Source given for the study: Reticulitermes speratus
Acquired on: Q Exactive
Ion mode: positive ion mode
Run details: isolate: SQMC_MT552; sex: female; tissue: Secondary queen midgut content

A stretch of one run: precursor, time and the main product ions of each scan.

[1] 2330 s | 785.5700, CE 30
+++ (>50%): 109.1019 / 184.0738 | ++ (10-50%): 83.0861 / 698.2854 / 273.7337 / 266.0782 / 479.7470 / 491.9335 / 332.6870 / 95.0862

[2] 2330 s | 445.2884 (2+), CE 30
+++ (>50%): 89.0606 / 133.0863 | ++ (10-50%): 203.1280 / 177.1124 / 80.0554 / 124.0813 / 102.0679 / 91.5950 / 87.0447 / 73.0291

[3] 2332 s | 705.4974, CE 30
+++ (>50%): 339.2212 / 321.2107 | ++ (10-50%): 381.2679 / 340.2256 / 84.9121 | + (<10%): 322.2147 / 382.2712 / 377.2370 / 357.2328 / 441.3227

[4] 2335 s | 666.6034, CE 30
+++ (>50%): 264.9732 / 474.4511 / 232.0334 / 116.0506 / 233.1644 / 81.0233

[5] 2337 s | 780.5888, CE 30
+++ (>50%): 120.9667 / 164.0092 / 336.1759 / 85.1019 / 71.0864 / 57.0709 / 737.5464 / 707.7878 | ++ (10-50%): 693.5199 / 396.2335

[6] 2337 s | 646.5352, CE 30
+++ (>50%): 166.0978 / 532.4053 / 212.1630 / 217.1728 / 247.1488 / 55.9177 / 59.9474 / 55.9740

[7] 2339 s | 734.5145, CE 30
+++ (>50%): 355.1935 / 337.1821 / 112.8962 / 684.7557 / 696.5620 / 661.4758 / 114.8937 / 309.9418 | ++ (10-50%): 143.8557

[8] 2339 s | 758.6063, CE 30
+++ (>50%): 71.0864 / 57.0708 / 85.1020 | ++ (10-50%): 57.0343 / 139.9152 / 299.0618 / 184.0742 / 196.0214 / 65.0161 / 638.8388

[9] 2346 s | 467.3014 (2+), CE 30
+++ (>50%): 89.0605 / 133.0863 | ++ (10-50%): 177.1126 / 87.0451 / 91.5928 / 149.1180 / 80.0554 | + (<10%): 73.0290 / 124.0806 / 155.0996

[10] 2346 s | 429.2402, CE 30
+++ (>50%): 327.0816 / 139.9151 / 200.2413 / 408.1107 | ++ (10-50%): 104.8831

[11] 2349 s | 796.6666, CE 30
+++ (>50%): 95.0862 / 339.2886 / 81.0705 / 603.5399 / 83.0863 / 69.0707 / 497.3815 / 67.0550 / 97.1021 | ++ (10-50%): 465.3580

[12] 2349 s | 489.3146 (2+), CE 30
+++ (>50%): 89.0605 / 133.0864 | ++ (10-50%): 177.1121 / 91.5913 / 87.0447 / 80.0552 / 102.0683 / 73.0291 / 149.1174 | + (<10%): 221.1398

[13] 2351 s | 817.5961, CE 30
+++ (>50%): 184.0736 | ++ (10-50%): 139.0724 / 277.1399 / 798.3223 / 758.4772 / 137.0036 / 389.6944 / 614.0021 / 276.2426

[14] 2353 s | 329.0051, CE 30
+++ (>50%): 98.9848 | ++ (10-50%): 159.0421 | + (<10%): 174.9928 / 184.9697 / 227.0161 / 105.0370

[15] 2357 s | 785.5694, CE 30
+++ (>50%): 184.0740 / 666.8913 / 582.9015 / 724.2972 / 615.3869 / 505.6502 | ++ (10-50%): 190.1385 / 503.1493 / 331.7924 / 70.0510

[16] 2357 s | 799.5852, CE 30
+++ (>50%): 109.1018 / 596.2024 / 639.0675 / 645.0883 / 427.7153 / 374.0507 / 710.7545 / 368.4505 / 64.8839

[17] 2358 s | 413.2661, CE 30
+++ (>50%): 269.0140 / 251.0044 / 311.0608 | ++ (10-50%): 226.9672 / 183.9122 / 113.9998 / 57.0866 / 53.9572

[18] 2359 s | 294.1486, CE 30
+++ (>50%): 130.9795 / 148.9902 | ++ (10-50%): 96.9223 / 90.9482 / 191.0370 / 139.0730 / 165.9929 / 102.9481 / 132.9949 / 149.0240

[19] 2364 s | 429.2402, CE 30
+++ (>50%): 91.5942 | ++ (10-50%): 131.5434 / 155.3127 / 362.1253 / 82.2509 / 91.5892 / 202.7052 / 82.4217 / 130.1782 / 99.8213

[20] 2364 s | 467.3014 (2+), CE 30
+++ (>50%): 89.0605 / 133.0862 | ++ (10-50%): 177.1128 / 91.5916 / 102.0680 / 87.0448 / 149.1179 | + (<10%): 221.1388 / 80.0555 / 73.0293

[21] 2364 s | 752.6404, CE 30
+++ (>50%): 453.3588 / 95.0861 / 109.1017 | ++ (10-50%): 265.2497 / 368.1081

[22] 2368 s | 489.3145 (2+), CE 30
+++ (>50%): 89.0605 / 133.0863 | ++ (10-50%): 177.1126 / 87.0446 / 91.5908 / 155.0990 / 124.0810 / 149.1178 / 80.0554 / 73.0293

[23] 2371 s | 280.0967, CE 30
+++ (>50%): 149.0237 | ++ (10-50%): 135.9457 / 150.0270 / 153.9563 / 179.0004 | + (<10%): 209.0814 / 160.9899 / 177.9929 / 221.0470 / 57.0708

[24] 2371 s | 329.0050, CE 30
+++ (>50%): 98.9848 | ++ (10-50%): 184.9696 / 159.0418 | + (<10%): 174.9924 / 176.9897 / 227.0164 / 262.9253 / 246.9066 / 83.8941

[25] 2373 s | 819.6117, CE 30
+++ (>50%): 530.2248 / 208.2343 / 139.0742 / 151.0538 / 59.9348

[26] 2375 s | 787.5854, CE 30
+++ (>50%): 184.0736 | ++ (10-50%): 532.2908 / 205.8007 / 69.9024 / 498.8216 / 113.9106

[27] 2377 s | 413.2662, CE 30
+++ (>50%): 269.0130 | ++ (10-50%): 311.0611 / 251.0033 / 413.2653 / 226.9672 / 183.8067

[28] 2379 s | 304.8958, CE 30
+++ (>50%): 111.1175 | ++ (10-50%): 69.0707 / 112.1207 | + (<10%): 199.1696 / 71.0499 / 70.0740 / 55.0551 / 200.1732 / 83.0862

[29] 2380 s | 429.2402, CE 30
+++ (>50%): 272.3318 / 246.1837 / 111.1168 / 52.9734

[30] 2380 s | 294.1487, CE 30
+++ (>50%): 130.9796 / 148.9898 | ++ (10-50%): 96.9223 / 90.9482 / 139.0729 / 165.9929 / 191.0369 / 149.0240 / 132.9951 / 127.0731

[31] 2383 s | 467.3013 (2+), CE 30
+++ (>50%): 89.0605 / 133.0863 | ++ (10-50%): 177.1126 / 91.5900 / 87.0447 / 80.0553 | + (<10%): 102.0681 / 91.5962 / 73.0292 / 124.0812

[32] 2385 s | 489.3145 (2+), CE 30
+++ (>50%): 89.0605 / 133.0862 | ++ (10-50%): 177.1127 / 91.5943 / 87.0450 | + (<10%): 124.0808 / 146.0942 / 107.0707 / 199.1256 / 149.1180

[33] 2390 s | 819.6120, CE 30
+++ (>50%): 801.0785 / 159.9227 / 627.4661 / 85.0946 / 59.0092

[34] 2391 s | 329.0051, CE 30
+++ (>50%): 98.9848 | ++ (10-50%): 184.9702 / 159.0422 / 174.9929 | + (<10%): 227.0162 / 176.9893 / 90.9774 / 112.8958 / 268.9542 / 256.0318

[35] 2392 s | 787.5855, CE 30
+++ (>50%): 184.0738 | ++ (10-50%): 506.2020 / 142.9853 / 201.0765 / 59.9467

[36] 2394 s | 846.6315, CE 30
+++ (>50%): 91.5948 | ++ (10-50%): 91.5887 / 488.4336 / 88.1088 / 530.4891 / 61.1134

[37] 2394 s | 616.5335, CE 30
+++ (>50%): 454.7872 / 412.8731 / 311.0459 / 174.0022 / 125.1033 / 67.0003

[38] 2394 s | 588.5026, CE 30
+++ (>50%): 143.0166 | ++ (10-50%): 55.0188 / 115.0219 / 89.0064 / 73.0293 | + (<10%): 161.0274 / 144.0200 / 203.0742 / 357.2458 / 71.0865

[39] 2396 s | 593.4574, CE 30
+++ (>50%): 593.4584 | ++ (10-50%): 310.3112 | + (<10%): 65.9412 / 309.3285 / 327.3390 / 65.9373 / 66.0523 / 311.3144 / 145.0128 / 66.0492

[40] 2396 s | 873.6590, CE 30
+++ (>50%): 91.5948 | ++ (10-50%): 159.2313 / 338.5388 / 525.6812 / 198.1161 / 60.7801

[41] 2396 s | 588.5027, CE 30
+++ (>50%): 143.0165 | ++ (10-50%): 55.0188 / 145.0121 / 115.0218 / 89.0064 / 144.0200 / 73.0292 | + (<10%): 161.0273 / 117.0178 / 203.0740

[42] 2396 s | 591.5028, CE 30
+++ (>50%): 145.0121 / 143.0165 / 55.0188 | ++ (10-50%): 73.0292 / 144.0199 / 117.0176 / 91.0023 / 115.0220 / 89.0064 / 146.0156

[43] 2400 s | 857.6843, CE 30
+++ (>50%): 797.6301 / 798.6287 | ++ (10-50%): 515.3682 / 857.6772 / 195.0998 / 541.4775 / 425.1435 | + (<10%): 85.9080 / 72.9455

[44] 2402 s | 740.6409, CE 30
+++ (>50%): 467.3745 / 109.1020 / 439.3442 / 551.5041 | ++ (10-50%): 67.0550 / 123.1175 / 95.0861 / 436.4558 / 57.0708 / 309.0800

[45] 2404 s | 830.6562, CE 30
+++ (>50%): 771.6066 / 798.6296 | ++ (10-50%): 797.6215 / 195.1001 / 515.3691 / 516.3789 / 81.0708 / 129.9288 / 263.7522 / 113.8797

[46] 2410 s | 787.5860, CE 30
+++ (>50%): 184.0737 / 715.9483 | ++ (10-50%): 525.6777 / 313.1388 / 475.2943 / 161.9088 / 331.0776

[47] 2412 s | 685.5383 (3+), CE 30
+++ (>50%): 685.5392 | ++ (10-50%): 603.5350 / 403.2827 / 625.5189 / 381.3012 | + (<10%): 604.5402 / 626.5196 / 360.0279 / 359.0277 / 430.0887

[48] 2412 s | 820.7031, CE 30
+++ (>50%): 268.8169 / 675.5367 / 159.9471 / 319.3267 / 329.0882 / 229.9138 / 75.9407 / 71.0410 / 74.9797

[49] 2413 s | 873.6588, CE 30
+++ (>50%): 780.8358 / 745.9520 / 383.1348 / 114.0399 / 577.7459 / 225.8256 / 330.2549 / 250.2266

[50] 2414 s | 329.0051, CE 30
+++ (>50%): 98.9848 | ++ (10-50%): 159.0420 / 184.9697 | + (<10%): 174.9929 / 176.9899 / 227.0165 / 90.0072

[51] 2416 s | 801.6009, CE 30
+++ (>50%): 184.0739 / 361.9467 / 322.7744 / 164.0663 / 255.7230 / 236.8229 | ++ (10-50%): 68.0373

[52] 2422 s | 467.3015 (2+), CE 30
+++ (>50%): 89.0605 / 133.0863 | ++ (10-50%): 177.1121 / 87.0446 / 102.0680 | + (<10%): 91.5900 / 73.0291 / 124.0813 / 80.0553 / 155.0993

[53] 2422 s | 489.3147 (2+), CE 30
+++ (>50%): 89.0604 / 133.0862 | ++ (10-50%): 177.1115 / 91.5920 / 87.0448 / 73.0292 | + (<10%): 327.2514 / 124.0812 / 155.0993 / 80.0551

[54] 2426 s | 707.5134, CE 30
+++ (>50%): 339.2206 / 321.2115 / 341.2348 / 381.2691 | ++ (10-50%): 340.2255 / 84.9122 / 383.2862 / 323.2238 / 251.7858 / 295.7717

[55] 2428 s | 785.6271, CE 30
+++ (>50%): 785.6282 | ++ (10-50%): 184.0738 / 195.0990 / 503.3725 / 109.1020 / 515.3730 / 204.8877 / 631.9022 / 112.8959 / 338.0513

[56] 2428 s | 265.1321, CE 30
+++ (>50%): 84.9605 / 163.0283 | ++ (10-50%): 97.0083 / 127.0733 / 205.0750 / 139.0730 / 145.0174 / 102.9709 / 139.0553 | + (<10%): 181.0385

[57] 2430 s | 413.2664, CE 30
+++ (>50%): 269.0136 / 251.0030 | ++ (10-50%): 311.0620 / 226.9682 / 210.9728 / 346.9377 / 214.2008 | + (<10%): 50.9819

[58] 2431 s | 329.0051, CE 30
+++ (>50%): 98.9848 | ++ (10-50%): 159.0418 | + (<10%): 184.9699 / 174.9928 / 227.0170 / 176.9898 / 116.9955 / 112.8956 / 114.8935 / 63.0810

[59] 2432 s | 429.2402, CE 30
+++ (>50%): 327.0788 / 312.2104 / 84.0238 | ++ (10-50%): 52.0371

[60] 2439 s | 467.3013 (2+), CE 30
+++ (>50%): 89.0605 / 133.0862 | ++ (10-50%): 177.1121 / 91.5957 / 87.0448 / 124.0811 / 80.0554 | + (<10%): 102.0681 / 91.5895 / 221.1396

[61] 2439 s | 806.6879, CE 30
+++ (>50%): 149.1329 / 81.0705 / 109.1017 / 95.0859 / 735.5305 / 577.5196 / 67.0550 | ++ (10-50%): 326.0107 / 123.1172 / 75.0529

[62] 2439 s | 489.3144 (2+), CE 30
+++ (>50%): 89.0604 / 133.0863 | ++ (10-50%): 177.1123 / 102.0683 / 87.0447 / 124.0811 | + (<10%): 73.0291 / 91.5902 / 327.2523 / 199.1250

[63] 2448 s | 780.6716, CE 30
+++ (>50%): 109.1018 / 95.0858 | ++ (10-50%): 173.1173 / 481.3869 / 67.0551 / 169.8888 / 71.0866 / 582.5162 / 87.8965 / 85.1021

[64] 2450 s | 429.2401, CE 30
+++ (>50%): 327.0780 / 189.1884 / 112.8961 / 99.0435 / 197.9863

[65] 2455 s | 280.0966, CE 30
+++ (>50%): 149.0236 | ++ (10-50%): 135.9457 / 150.0271 / 153.9563 / 179.0006 | + (<10%): 160.9896 / 221.0468 / 57.0708 / 118.9431 / 209.0813

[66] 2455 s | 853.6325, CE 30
+++ (>50%): 305.1834 / 363.0726 / 109.1018 / 76.0616 / 82.8927

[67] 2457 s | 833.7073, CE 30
+++ (>50%): 149.1328 / 533.4205 / 534.4189 / 95.0861 / 93.0706 / 81.0707 / 67.0550 | ++ (10-50%): 603.5388 / 177.1269 / 83.0862

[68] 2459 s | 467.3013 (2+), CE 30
+++ (>50%): 133.0863 / 89.0605 | ++ (10-50%): 177.1125 / 91.5908 / 87.0445 / 155.0995 / 149.1176 | + (<10%): 199.1257 / 80.0554 / 102.0680

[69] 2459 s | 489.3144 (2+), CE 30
+++ (>50%): 89.0605 / 133.0863 | ++ (10-50%): 91.5955 / 177.1123 / 87.0447 / 73.0291 / 91.5891 / 102.0685 | + (<10%): 149.1176 / 250.1361

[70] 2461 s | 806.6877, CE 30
+++ (>50%): 149.1331 / 109.1016 | ++ (10-50%): 95.0857 / 507.4054 / 144.0816 / 623.6805 / 330.1356 / 67.0549 / 123.0805 / 170.0656

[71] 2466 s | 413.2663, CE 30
+++ (>50%): 269.0135 / 251.0039 | ++ (10-50%): 311.0613 / 226.9667 / 301.1417 / 413.2647 / 268.0032 / 287.0238 / 209.1746 / 231.7836

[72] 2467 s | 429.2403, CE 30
+++ (>50%): 327.0786 / 90.9774 / 119.0318 / 128.8520

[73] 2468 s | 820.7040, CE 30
+++ (>50%): 521.4178 / 109.1019 | ++ (10-50%): 81.0708 / 95.0862 / 518.9477 / 158.0255 / 175.8338 / 97.8992 / 122.1640

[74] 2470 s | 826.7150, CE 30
+++ (>50%): 109.1019 / 605.5534 / 67.0549 | ++ (10-50%): 507.4041 / 576.1805 / 495.4048 / 80.9184 / 311.3279 / 81.0703

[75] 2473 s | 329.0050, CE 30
+++ (>50%): 98.9848 | ++ (10-50%): 174.9925 / 159.0422 | + (<10%): 184.9695 / 176.9899 / 227.0163 / 116.9953 / 138.1806 / 220.9353 / 112.8965

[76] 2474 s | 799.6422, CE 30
+++ (>50%): 799.6371 | ++ (10-50%): 195.0997 / 226.9901 / 79.0043

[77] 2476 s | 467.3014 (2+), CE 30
+++ (>50%): 89.0606 / 133.0863 | ++ (10-50%): 177.1127 / 102.0682 / 73.0291 / 80.0551 / 149.1175 / 87.0447 | + (<10%): 155.0986 / 199.1262

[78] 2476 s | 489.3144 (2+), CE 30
+++ (>50%): 89.0604 / 133.0861 | ++ (10-50%): 177.1125 / 102.0682 / 87.0448 | + (<10%): 73.0290 / 199.1263 / 503.0519 / 155.0988 / 91.5949

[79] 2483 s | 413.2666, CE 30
+++ (>50%): 269.0143 / 311.0609 / 251.0039 | ++ (10-50%): 226.9673 / 413.2648 / 343.8199 / 186.9373 / 208.9548 / 278.7276 / 84.9581

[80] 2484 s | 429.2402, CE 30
+++ (>50%): 327.0763 / 251.1764 / 93.9759 / 93.9823 / 80.0372 / 178.2075 / 158.9371 / 178.8776 / 177.0538 / 76.9889

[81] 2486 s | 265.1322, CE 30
+++ (>50%): 84.9605 / 163.0282 | ++ (10-50%): 97.0083 / 205.0755 / 127.0733 / 139.0728 / 145.0172 / 102.9709 / 139.0552 / 181.0391

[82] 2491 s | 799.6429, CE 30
+++ (>50%): 799.6348 / 195.0992 | ++ (10-50%): 784.0130 / 303.7291 / 486.2804 / 107.1155 / 91.9025

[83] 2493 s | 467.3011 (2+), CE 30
+++ (>50%): 89.0605 / 133.0862 | ++ (10-50%): 177.1124 / 124.0809 / 87.0446 | + (<10%): 155.0995 / 80.0550 / 149.1176 / 283.1777 / 73.0292

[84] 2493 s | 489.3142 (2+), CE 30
+++ (>50%): 89.0604 / 133.0864 | ++ (10-50%): 177.1126 / 124.0809 | + (<10%): 102.0684 / 73.0291 / 91.5944 / 155.0998 / 935.1340 / 91.5896

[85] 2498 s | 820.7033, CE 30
+++ (>50%): 95.0861 / 109.1021 / 493.3901 / 345.2920 / 309.1531 / 105.8614

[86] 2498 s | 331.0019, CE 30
+++ (>50%): 98.9849 | ++ (10-50%): 159.0422 | + (<10%): 176.9896 / 248.9033 / 266.9111 / 303.6778 / 296.9477

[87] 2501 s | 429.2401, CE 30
+++ (>50%): 327.0773 / 90.9772 | ++ (10-50%): 411.0157 / 102.0586 / 57.0100 / 96.0486

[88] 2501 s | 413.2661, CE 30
+++ (>50%): 269.0143 / 251.0027 | ++ (10-50%): 311.0608 / 226.9676 / 208.9566 / 413.2687 / 210.9716 / 177.0136 / 95.0750 / 147.1174

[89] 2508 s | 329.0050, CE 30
+++ (>50%): 98.9847 | ++ (10-50%): 159.0417 / 174.9923 | + (<10%): 184.9692 / 176.9901 / 227.0161 / 90.9773 / 114.8934 / 112.8960 / 99.9910

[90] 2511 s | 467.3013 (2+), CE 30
+++ (>50%): 89.0605 / 133.0863 | ++ (10-50%): 177.1129 / 102.0684 / 73.0291 | + (<10%): 149.1179 / 80.0555 / 221.1384 / 87.0447 / 124.0807

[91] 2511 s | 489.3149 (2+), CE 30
+++ (>50%): 89.0605 / 133.0862 | ++ (10-50%): 177.1124 / 91.5910 / 87.0447 / 107.0708 / 221.1385 | + (<10%): 73.0290 / 80.0556 / 327.2512

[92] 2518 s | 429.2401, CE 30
+++ (>50%): 413.4375 / 327.0786 / 112.8957 / 218.9637 / 199.9093 / 328.0795 / 337.6862

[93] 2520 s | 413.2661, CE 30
+++ (>50%): 269.0144 / 251.0034 | ++ (10-50%): 311.0609 / 226.9671 / 208.9559 / 210.9720 / 402.7433 | + (<10%): 136.0286

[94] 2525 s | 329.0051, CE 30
+++ (>50%): 98.9847 | ++ (10-50%): 184.9692 / 174.9925 / 159.0424 | + (<10%): 176.9889 / 227.0174 / 112.8958 / 284.7809 / 284.2984 / 112.8526

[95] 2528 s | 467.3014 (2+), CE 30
+++ (>50%): 89.0606 / 133.0864 | ++ (10-50%): 177.1127 / 102.0681 / 87.0444 / 149.1170 / 80.0553 / 91.5922 / 155.0988 | + (<10%): 73.0290

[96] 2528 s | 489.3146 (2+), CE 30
+++ (>50%): 89.0605 / 133.0862 | ++ (10-50%): 177.1126 / 80.0555 | + (<10%): 124.0812 / 73.0291 / 91.5919 / 327.2508 / 221.1379 / 87.0448

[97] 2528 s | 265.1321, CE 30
+++ (>50%): 84.9605 / 163.0281 | ++ (10-50%): 97.0082 / 145.0174 / 205.0748 / 127.0731 / 139.0728 / 102.9707 / 139.0555 | + (<10%): 181.0385

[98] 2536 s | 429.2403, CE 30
+++ (>50%): 327.0776 / 248.3028 / 369.1202 / 376.4177 / 122.9595 / 147.9002 / 120.1149 | ++ (10-50%): 54.9298

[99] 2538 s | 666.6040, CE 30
+++ (>50%): 71.0864 / 57.0707 | ++ (10-50%): 85.1018 / 57.0342 / 119.0321 / 580.0209 / 96.0073 / 96.9870

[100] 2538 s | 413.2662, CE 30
+++ (>50%): 269.0139 / 251.0042 | ++ (10-50%): 311.0610 / 226.9667 / 413.2633 / 287.0234 | + (<10%): 396.9594 / 90.9772
